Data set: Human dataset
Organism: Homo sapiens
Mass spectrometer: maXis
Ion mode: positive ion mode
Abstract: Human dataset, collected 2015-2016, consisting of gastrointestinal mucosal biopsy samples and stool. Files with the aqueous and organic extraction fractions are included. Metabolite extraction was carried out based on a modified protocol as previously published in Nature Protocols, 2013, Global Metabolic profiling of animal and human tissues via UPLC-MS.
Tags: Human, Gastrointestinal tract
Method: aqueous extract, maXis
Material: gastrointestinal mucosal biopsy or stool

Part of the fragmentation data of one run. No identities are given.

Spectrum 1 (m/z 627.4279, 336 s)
102.0753 (22%), 124.0907 (33%), 133.0967 (100%), 144.0883 (41%), 146.1052 (26%), 155.1100 (16%), 166.1032 (38%), 168.1194 (10%), 177.1261 (99%), 188.1186 (20%),
210.1329 (13%), 221.1555 (33%), 254.1612 (8%), 624.0817 (12%)

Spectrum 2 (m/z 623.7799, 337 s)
102.0789 (3%), 124.0946 (2%), 133.1008 (9%), 177.1316 (5%), 394.0148 (3%), 456.0380 (2%), 476.0468 (2%), 478.0428 (4%), 540.0672 (11%), 558.0789 (3%),
622.1004 (100%)

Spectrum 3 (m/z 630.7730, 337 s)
102.0790 (33%), 124.0946 (30%), 131.0836 (8%), 133.1011 (100%), 134.1049 (8%), 144.0923 (38%), 146.1095 (20%), 155.1155 (11%), 166.1083 (17%), 175.1170 (9%),
177.1314 (63%), 188.1244 (9%), 221.1618 (15%), 437.2881 (8%)

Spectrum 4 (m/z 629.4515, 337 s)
102.0791 (29%), 124.0945 (22%), 133.1008 (100%), 144.0930 (28%), 146.1093 (16%), 155.1158 (9%), 166.1083 (12%), 168.1245 (6%), 175.1152 (6%), 177.1313 (58%),
188.1234 (11%), 199.1471 (8%), 210.1399 (7%), 221.1633 (13%)

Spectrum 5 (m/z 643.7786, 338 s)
102.0785 (14%), 124.0948 (17%), 133.1007 (100%), 134.1039 (9%), 144.0924 (58%), 146.1089 (14%), 155.1158 (13%), 166.1080 (30%), 175.1148 (7%), 177.1318 (69%),
188.1234 (31%), 210.1392 (14%), 221.1614 (25%), 254.1713 (8%)

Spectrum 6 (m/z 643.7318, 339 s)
102.0692 (32%), 124.0825 (26%), 131.0719 (8%), 133.0881 (100%), 144.0794 (28%), 146.0959 (30%), 155.1017 (11%), 166.0928 (20%), 168.1084 (9%), 177.1146 (56%),
188.1053 (20%), 210.1201 (9%), 221.1412 (17%), 481.2679 (6%)

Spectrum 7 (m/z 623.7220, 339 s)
393.9771 (3%), 455.9937 (2%), 476.0019 (2%), 477.9977 (4%), 540.0153 (11%), 558.0253 (4%), 622.0416 (100%)

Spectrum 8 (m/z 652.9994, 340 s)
102.0579 (38%), 117.0797 (7%), 124.0691 (26%), 133.0736 (100%), 144.0629 (14%), 146.0793 (21%), 155.0840 (18%), 166.0743 (11%), 175.0779 (7%), 177.0957 (47%),
178.1004 (7%), 188.0849 (8%), 199.1040 (7%), 221.1174 (14%)

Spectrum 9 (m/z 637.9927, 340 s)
102.0590 (43%), 124.0682 (38%), 131.0583 (9%), 133.0730 (100%), 134.0749 (7%), 144.0641 (12%), 146.0797 (25%), 155.0835 (19%), 168.0890 (7%), 175.0818 (8%),
177.0960 (49%), 221.1168 (16%), 265.1376 (7%), 601.9661 (7%)

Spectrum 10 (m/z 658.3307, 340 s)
102.0586 (25%), 124.0691 (22%), 133.0735 (100%), 144.0633 (31%), 146.0794 (25%), 155.0835 (18%), 166.0742 (21%), 168.0911 (6%), 177.0953 (70%), 178.0991 (6%),
188.0864 (17%), 199.1048 (7%), 210.0970 (8%), 221.1179 (15%)

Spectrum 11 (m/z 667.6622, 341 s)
102.0564 (36%), 117.0779 (6%), 124.0671 (27%), 131.0555 (6%), 133.0715 (100%), 144.0616 (17%), 146.0777 (25%), 155.0819 (20%), 166.0719 (14%), 175.0774 (8%),
177.0927 (53%), 188.0818 (9%), 210.0919 (6%), 221.1153 (9%)

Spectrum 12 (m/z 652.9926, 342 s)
102.0570 (46%), 117.0789 (7%), 124.0672 (28%), 131.0566 (9%), 133.0716 (100%), 144.0593 (8%), 146.0780 (23%), 155.0823 (30%), 159.0818 (7%), 166.0708 (12%),
168.0875 (8%), 177.0921 (51%), 178.0956 (6%), 221.1124 (14%)
